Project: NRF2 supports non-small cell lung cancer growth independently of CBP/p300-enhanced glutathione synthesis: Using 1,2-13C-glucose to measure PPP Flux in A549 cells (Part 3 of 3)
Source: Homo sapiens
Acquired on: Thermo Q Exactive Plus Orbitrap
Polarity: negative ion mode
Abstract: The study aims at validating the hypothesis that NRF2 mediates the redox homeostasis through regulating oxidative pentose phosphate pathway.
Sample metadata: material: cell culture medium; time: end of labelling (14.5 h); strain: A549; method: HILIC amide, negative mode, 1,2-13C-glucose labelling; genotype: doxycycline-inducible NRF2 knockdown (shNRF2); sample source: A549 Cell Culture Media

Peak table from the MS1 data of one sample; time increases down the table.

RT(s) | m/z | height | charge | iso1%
81 | 60.019 | 2.4e5 | - | -
81 | 140.918 | 9.8e4 | - | -
81 | 211.786 | 8.8e4 | - | -
81 | 135.970 | 1.0e6 | - | -
81 | 254.882 | 4.2e5 | - | -
81 | 252.884 | 4.1e5 | - | -
81 | 211.826 | 2.5e5 | - | -
81 | 257.733 | 1.4e5 | - | -
81 | 392.819 | 1.1e5 | - | -
81 | 348.960 | 1.0e5 | - | -
81 | 303.681 | 7.4e4 | - | -
81 | 292.946 | 7.0e4 | - | -
81 | 249.100 | 5.2e5 | - | -
81 | 165.893 | 4.6e5 | - | -
81 | 259.731 | 1.7e5 | - | -
81 | 178.814 | 1.2e5 | - | -
81 | 180.841 | 1.1e5 | - | -
81 | 330.861 | 1.1e5 | - | -
81 | 301.888 | 9.7e4 | - | -
81 | 332.859 | 8.9e4 | - | -
81 | 124.000 | 2.4e5 | - | -
81 | 178.843 | 1.1e5 | - | -
81 | 261.729 | 7.2e4 | - | -
81 | 255.735 | 7.0e4 | - | -
82 | 119.034 | 1.6e6 | - | -
82 | 213.825 | 2.6e5 | - | -
82 | 337.236 | 1.0e5 | - | -
82 | 270.738 | 7.5e4 | - | -
82 | 222.764 | 6.8e4 | - | -
82 | 268.740 | 1.4e5 | - | -
82 | 398.034 | 1.0e5 | - | -
82 | 303.886 | 8.3e4 | - | -
82 | 266.741 | 1.7e5 | - | -
82 | 213.783 | 1.6e5 | - | -
82 | 434.797 | 1.4e5 | - | -
82 | 438.794 | 1.3e5 | - | -
82 | 390.821 | 7.9e4 | - | -
83 | 105.045 | 7.2e4 | - | -
83 | 215.781 | 1.0e5 | - | -
83 | 248.846 | 5.4e5 | - | -
83 | 146.907 | 1.3e5 | - | -
83 | 158.126 | 7.2e4 | - | -
83 | 88.003 | 7.2e4 | - | -
84 | 121.028 | 1.1e6 | - | -
84 | 436.795 | 2.3e5 | - | -
84 | 122.023 | 1.4e5 | - | -
84 | 228.160 | 1.3e5 | - | -
84 | 83.024 | 6.3e5 | - | -
84 | 227.092 | 1.4e5 | - | -
85 | 140.985 | 3.5e5 | - | -
85 | 60.019 | 2.3e5 | - | -
85 | 145.086 | 1.0e5 | - | -
85 | 121.028 | 8.7e5 | - | -
85 | 120.019 | 8.2e4 | - | -
86 | 130.991 | 9.3e5 | - | -
86 | 249.099 | 5.1e5 | - | -
86 | 169.876 | 1.6e5 | - | -
86 | 60.031 | 1.4e5 | - | -
86 | 62.003 | 1.2e5 | - | -
86 | 60.014 | 8.8e4 | - | -
86 | 159.938 | 1.1e5 | - | -
86 | 187.097 | 9.5e4 | - | -
86 | 72.992 | 3.9e5 | - | -
86 | 125.899 | 8.0e4 | - | -
87 | 100.003 | 2.6e5 | - | -
87 | 122.024 | 1.3e5 | - | -
87 | 112.998 | 7.4e4 | - | -
87 | 248.962 | 8.1e5 | - | -
87 | 256.961 | 8.9e4 | - | -
88 | 146.907 | 1.3e5 | - | -
88 | 365.267 | 7.3e4 | - | -
88 | 249.104 | 2.6e5 | - | -
88 | 192.883 | 1.2e5 | - | -
88 | 248.998 | 1.2e5 | - | -
88 | 95.979 | 8.7e4 | - | -
89 | 192.911 | 9.9e4 | - | -
89 | 138.030 | 7.1e4 | - | -
89 | 60.019 | 2.5e5 | - | -
90 | 135.970 | 1.1e6 | 1 | 3
90 | 168.998 | 2.9e5 | - | -
90 | 99.044 | 7.4e4 | - | -
90 | 349.251 | 5.8e5 | - | -
90 | 337.906 | 5.6e5 | - | -
90 | 169.876 | 2.1e5 | - | -
90 | 229.020 | 8.4e4 | - | -
90 | 118.917 | 8.1e4 | - | -
90 | 379.252 | 7.8e4 | - | -
90 | 127.039 | 8.5e4 | - | -
90 | 295.085 | 7.1e4 | - | -
91 | 190.883 | 1.3e5 | - | -
91 | 350.254 | 1.2e5 | - | -
91 | 248.846 | 5.3e5 | - | -
91 | 248.952 | 1.6e5 | - | -
91 | 111.080 | 1.3e5 | - | -
91 | 237.950 | 7.8e4 | - | -
91 | 116.933 | 2.2e5 | - | -
92 | 155.070 | 3.2e5 | - | -
92 | 128.045 | 1.0e5 | - | -
92 | 298.060 | 8.5e4 | - | -
92 | 119.016 | 1.0e6 | - | -
92 | 169.876 | 2.3e5 | - | -
92 | 434.251 | 1.4e5 | - | -
92 | 143.020 | 7.9e4 | - | -
93 | 229.050 | 7.0e4 | - | -
93 | 116.971 | 1.1e5 | - | -
94 | 109.039 | 3.3e5 | - | -
94 | 60.019 | 2.3e5 | - | -
94 | 137.023 | 9.7e4 | - | -
94 | 95.024 | 2.1e5 | - | -
94 | 371.255 | 2.0e5 | - | -
94 | 249.101 | 5.2e5 | - | -
94 | 183.006 | 3.0e5 | - | -
94 | 207.050 | 2.9e5 | - | -
94 | 176.038 | 1.0e5 | - | -
94 | 193.035 | 7.5e4 | - | -
94 | 266.078 | 7.0e4 | - | -
95 | 157.086 | 2.7e5 | - | -
95 | 210.025 | 1.7e5 | - | -
95 | 61.019 | 1.5e5 | - | -
95 | 60.031 | 1.4e5 | - | -
95 | 130.991 | 9.1e5 | - | -
95 | 248.842 | 3.1e5 | - | -
95 | 180.041 | 7.7e4 | - | -
95 | 325.311 | 6.9e4 | - | -
95 | 91.029 | 7.7e5 | - | -
95 | 248.948 | 1.2e5 | - | -
95 | 137.009 | 1.1e5 | - | -
95 | 185.003 | 1.1e5 | - | -
95 | 169.876 | 2.3e5 | - | -
95 | 240.035 | 1.9e5 | - | -
96 | 147.029 | 2.4e5 | - | -
96 | 60.031 | 1.1e5 | - | -
96 | 268.094 | 6.9e4 | - | -
96 | 117.018 | 1.7e5 | - | -
96 | 111.019 | 1.6e5 | - | -
97 | 89.014 | 6.2e5 | - | -
97 | 75.007 | 3.8e5 | - | -
97 | 132.037 | 3.5e5 | - | -
97 | 249.096 | 3.2e5 | - | -
97 | 169.992 | 2.6e5 | - | -
97 | 209.045 | 2.6e5 | - | -
97 | 175.107 | 1.8e5 | - | -
97 | 146.907 | 1.5e5 | - | -
97 | 91.029 | 6.1e5 | - | -
97 | 177.039 | 2.3e5 | - | -
97 | 92.024 | 1.2e5 | - | -
98 | 143.070 | 2.3e5 | - | -
98 | 119.016 | 9.4e5 | - | -
98 | 203.026 | 8.8e4 | - | -
98 | 132.037 | 7.0e5 | - | -
99 | 91.029 | 7.3e5 | - | -
99 | 130.991 | 9.6e5 | - | -
99 | 267.047 | 1.9e5 | - | -
99 | 240.028 | 8.0e4 | - | -
99 | 89.014 | 1.5e6 | - | -
99 | 114.027 | 1.4e6 | - | -
99 | 129.018 | 1.8e5 | - | -
99 | 214.144 | 1.6e5 | - | -
99 | 125.899 | 7.1e4 | - | -
99 | 147.976 | 6.9e4 | - | -
99 | 87.044 | 3.8e5 | - | -
99 | 185.081 | 8.2e4 | - | -
99 | 99.007 | 7.6e4 | - | -
100 | 174.996 | 2.1e5 | - | -
100 | 172.021 | 1.9e5 | - | -
100 | 241.108 | 1.0e5 | - | -
100 | 135.970 | 1.2e6 | - | -
100 | 220.060 | 2.0e5 | - | -
100 | 216.027 | 8.6e4 | - | -
100 | 99.019 | 7.7e4 | - | -
100 | 114.027 | 1.6e6 | - | -
100 | 270.073 | 1.8e5 | - | -
100 | 85.028 | 1.7e5 | - | -
100 | 118.055 | 1.4e5 | - | -
100 | 119.025 | 1.3e5 | - | -
100 | 193.069 | 8.3e4 | - | -
100 | 171.985 | 8.0e4 | - | -
101 | 113.023 | 1.9e5 | - | -
101 | 312.085 | 1.1e5 | - | -
101 | 200.016 | 8.3e4 | - | -
101 | 147.962 | 7.2e4 | - | -
101 | 173.045 | 7.2e4 | - | -
101 | 215.023 | 1.2e6 | - | -
101 | 132.037 | 9.4e5 | - | -
101 | 267.063 | 9.1e4 | - | -
101 | 102.026 | 8.2e4 | - | -
101 | 131.070 | 1.2e5 | - | -
101 | 222.052 | 8.0e4 | - | -
102 | 279.160 | 2.4e5 | 1 | 26
102 | 248.841 | 1.8e5 | - | -
102 | 88.011 | 7.8e5 | - | -
102 | 192.066 | 7.0e5 | - | -
102 | 250.981 | 8.2e4 | - | -
102 | 248.932 | 7.4e4 | - | -
102 | 166.050 | 7.3e4 | - | -
102 | 135.970 | 1.1e6 | - | -
102 | 101.023 | 8.2e5 | - | -
102 | 383.881 | 4.2e5 | - | -
102 | 217.020 | 3.9e5 | - | -
102 | 315.060 | 2.0e5 | - | -
102 | 288.041 | 1.3e5 | - | -
102 | 156.088 | 7.6e4 | - | -
102 | 299.259 | 6.9e4 | - | -
103 | 381.881 | 4.7e5 | - | -
103 | 115.030 | 9.9e4 | - | -
103 | 149.044 | 7.0e4 | - | -
103 | 169.876 | 2.6e5 | - | -
103 | 222.058 | 7.2e4 | - | -
104 | 94.979 | 1.2e6 | - | -
104 | 135.970 | 9.9e5 | - | -
104 | 179.046 | 8.9e5 | - | -
104 | 128.034 | 1.0e5 | - | -
104 | 120.055 | 7.3e4 | - | -
105 | 94.979 | 1.5e6 | - | -
105 | 248.847 | 5.3e5 | - | -
105 | 118.021 | 2.1e5 | - | -
105 | 184.084 | 1.6e5 | - | -
105 | 86.023 | 1.4e5 | - | -
105 | 71.013 | 3.2e5 | - | -
105 | 90.026 | 2.7e5 | - | -
105 | 239.068 | 2.6e5 | - | -
105 | 225.052 | 1.7e5 | - | -
105 | 255.047 | 7.6e4 | - | -
105 | 89.023 | 5.1e5 | - | -
105 | 230.034 | 3.9e5 | - | -
105 | 72.016 | 1.7e5 | - | -
105 | 89.020 | 1.1e5 | - | -
106 | 135.970 | 1.1e6 | - | -
106 | 150.048 | 5.0e5 | - | -
106 | 131.034 | 1.2e5 | - | -
106 | 262.989 | 8.6e4 | - | -
106 | 125.899 | 8.6e4 | - | -
106 | 248.944 | 6.9e4 | - | -
106 | 257.053 | 8.5e5 | - | -
106 | 249.097 | 4.5e5 | - | -
106 | 86.032 | 2.9e5 | - | -
106 | 169.876 | 2.5e5 | - | -
106 | 237.950 | 7.2e4 | - | -
106 | 96.975 | 7.1e4 | - | -
107 | 232.031 | 1.4e5 | - | -
107 | 125.042 | 1.3e5 | - | -
107 | 142.040 | 7.6e4 | - | -
107 | 184.009 | 7.5e4 | - | -
107 | 132.037 | 8.9e5 | - | -
107 | 211.170 | 1.0e5 | - | -
107 | 168.066 | 9.6e4 | - | -
107 | 312.172 | 8.7e4 | - | -
108 | 262.091 | 1.9e5 | - | -
108 | 223.019 | 1.6e5 | - | -
108 | 339.200 | 8.3e4 | - | -
108 | 101.023 | 2.3e5 | - | -
108 | 116.933 | 2.1e5 | - | -
108 | 82.028 | 1.7e5 | - | -
108 | 392.846 | 1.6e5 | - | -
108 | 171.873 | 9.7e4 | - | -
109 | 285.271 | 7.9e4 | - | -
109 | 130.991 | 1.0e6 | - | -
110 | 156.990 | 9.9e5 | - | -
110 | 115.075 | 3.6e5 | - | -
110 | 390.847 | 1.6e5 | - | -
110 | 159.102 | 1.2e5 | - | -
110 | 211.097 | 1.0e5 | - | -
110 | 89.020 | 1.0e5 | - | -
110 | 235.072 | 7.8e4 | - | -
110 | 233.024 | 7.6e4 | - | -
110 | 135.970 | 1.1e6 | - | -
110 | 248.948 | 1.0e5 | - | -
110 | 208.072 | 8.5e4 | - | -
110 | 121.013 | 7.9e4 | - | -
110 | 178.050 | 2.0e5 | - | -
110 | 116.971 | 1.0e5 | - | -
111 | 132.037 | 8.1e5 | 1 | 8
111 | 119.016 | 1.0e6 | - | -
111 | 112.984 | 6.7e5 | - | -
111 | 249.103 | 3.9e5 | - | -
111 | 85.028 | 2.3e5 | - | -
111 | 207.050 | 1.2e5 | - | -
111 | 242.043 | 5.2e5 | 1 | 10
111 | 142.974 | 1.5e5 | - | -
111 | 95.980 | 8.3e4 | - | -
112 | 249.097 | 4.2e5 | - | -
112 | 261.134 | 1.1e5 | - | -
112 | 158.081 | 8.7e4 | - | -
112 | 130.991 | 9.5e5 | - | -
113 | 134.893 | 9.3e5 | - | -
113 | 140.985 | 3.2e5 | - | -
113 | 146.907 | 1.6e5 | - | -
113 | 365.267 | 7.5e4 | - | -
113 | 137.966 | 8.8e4 | - | -
113 | 117.927 | 9.0e5 | 1 | 9
113 | 159.938 | 1.5e5 | - | -
113 | 99.924 | 1.2e5 | - | -
113 | 192.911 | 8.8e4 | - | -
113 | 134.893 | 1.2e6 | - | -
113 | 114.933 | 4.3e5 | - | -
113 | 136.890 | 3.5e5 | - | -
113 | 161.913 | 2.4e5 | - | -
113 | 278.972 | 7.8e4 | - | -
114 | 158.938 | 7.8e5 | - | -
114 | 272.883 | 2.5e5 | - | -
114 | 136.990 | 1.8e5 | - | -
114 | 100.932 | 1.5e5 | - | -
114 | 174.104 | 1.5e5 | - | -
114 | 135.894 | 1.2e5 | - | -
114 | 249.997 | 7.7e4 | - | -
114 | 273.883 | 7.4e4 | - | -
114 | 196.902 | 7.1e4 | - | -
114 | 118.926 | 2.5e5 | - | -
114 | 99.044 | 1.2e5 | - | -
114 | 132.899 | 8.3e4 | - | -
114 | 61.019 | 1.3e5 | - | -
115 | 122.032 | 2.0e5 | - | -
115 | 60.031 | 1.4e5 | - | -
115 | 167.023 | 6.9e4 | - | -
115 | 249.100 | 4.9e5 | - | -
115 | 223.046 | 7.8e4 | - | -
115 | 135.970 | 9.6e5 | - | -
115 | 114.935 | 4.2e5 | - | -
116 | 116.024 | 2.0e5 | - | -
116 | 98.023 | 1.2e6 | - | -
116 | 127.000 | 1.0e6 | - | -
116 | 237.061 | 1.1e5 | - | -
117 | 130.991 | 9.9e5 | - | -
117 | 140.985 | 3.7e5 | - | -
117 | 137.023 | 7.5e4 | - | -
117 | 379.252 | 1.1e5 | - | -
117 | 125.899 | 7.2e4 | - | -
117 | 121.028 | 1.4e6 | - | -
117 | 256.961 | 7.6e4 | - | -
117 | 135.970 | 9.4e5 | - | -
117 | 248.846 | 4.7e5 | - | -
117 | 146.907 | 1.4e5 | - | -
117 | 351.221 | 1.2e5 | - | -
118 | 282.252 | 7.0e4 | - | -
118 | 169.876 | 2.2e5 | - | -
118 | 117.018 | 1.4e5 | - | -
118 | 165.021 | 1.3e5 | - | -
118 | 314.930 | 7.6e4 | - | -
118 | 144.044 | 7.6e4 | - | -
118 | 346.260 | 8.0e4 | - | -
118 | 238.135 | 6.7e5 | 1 | 18
118 | 298.156 | 1.9e5 | - | -
118 | 131.060 | 1.7e5 | - | -
119 | 119.034 | 1.5e6 | - | -
119 | 117.054 | 3.4e5 | - | -
119 | 255.196 | 7.2e4 | - | -
119 | 100.030 | 1.8e5 | - | -
119 | 156.004 | 1.8e5 | - | -
119 | 294.982 | 1.0e5 | - | -
119 | 287.984 | 9.5e4 | - | -
120 | 119.034 | 1.5e6 | - | -
120 | 258.046 | 4.4e5 | - | -
120 | 248.842 | 2.8e5 | - | -
120 | 116.971 | 9.6e4 | - | -
120 | 148.969 | 1.1e5 | - | -
120 | 132.922 | 1.1e5 | - | -
120 | 154.946 | 9.6e4 | - | -
121 | 99.027 | 1.4e5 | - | -
121 | 167.877 | 3.1e5 | - | -
121 | 169.873 | 8.2e4 | - | -
121 | 196.852 | 8.0e4 | - | -
121 | 116.933 | 2.1e5 | - | -
121 | 236.953 | 4.3e5 | - | -
121 | 169.876 | 2.5e5 | - | -
122 | 135.894 | 9.9e5 | - | -
122 | 132.899 | 6.5e5 | - | -
122 | 213.879 | 1.5e5 | - | -
122 | 257.819 | 1.3e5 | - | -
122 | 255.822 | 1.2e5 | - | -
122 | 200.128 | 9.9e4 | - | -
122 | 92.927 | 1.6e6 | - | -
122 | 129.990 | 1.4e5 | - | -
122 | 240.028 | 9.0e4 | - | -
122 | 237.952 | 8.7e4 | - | -
122 | 62.003 | 8.1e4 | - | -
122 | 219.054 | 7.6e4 | - | -
122 | 98.060 | 6.9e4 | - | -
122 | 310.036 | 7.1e5 | 1 | 16
122 | 119.946 | 7.0e5 | - | -
122 | 215.014 | 6.8e5 | - | -
122 | 195.905 | 6.5e5 | 1 | 7
122 | 249.100 | 4.8e5 | - | -
122 | 431.229 | 4.2e5 | 1 | 26
122 | 230.034 | 3.2e5 | - | -
122 | 192.911 | 2.5e5 | - | -
122 | 121.943 | 2.4e5 | - | -
122 | 85.998 | 2.2e5 | - | -
122 | 187.046 | 1.9e5 | - | -
122 | 119.975 | 1.6e5 | - | -
122 | 171.888 | 1.0e5 | - | -
122 | 302.091 | 9.9e4 | - | -
122 | 201.016 | 9.1e4 | - | -
122 | 406.986 | 8.6e4 | - | -
122 | 186.076 | 8.0e4 | - | -
122 | 241.050 | 7.8e4 | - | -
122 | 121.051 | 7.7e4 | - | -
122 | 127.947 | 7.6e4 | - | -
122 | 212.033 | 7.0e4 | - | -
122 | 298.052 | 6.9e4 | - | -
122 | 213.017 | 1.6e6 | - | -
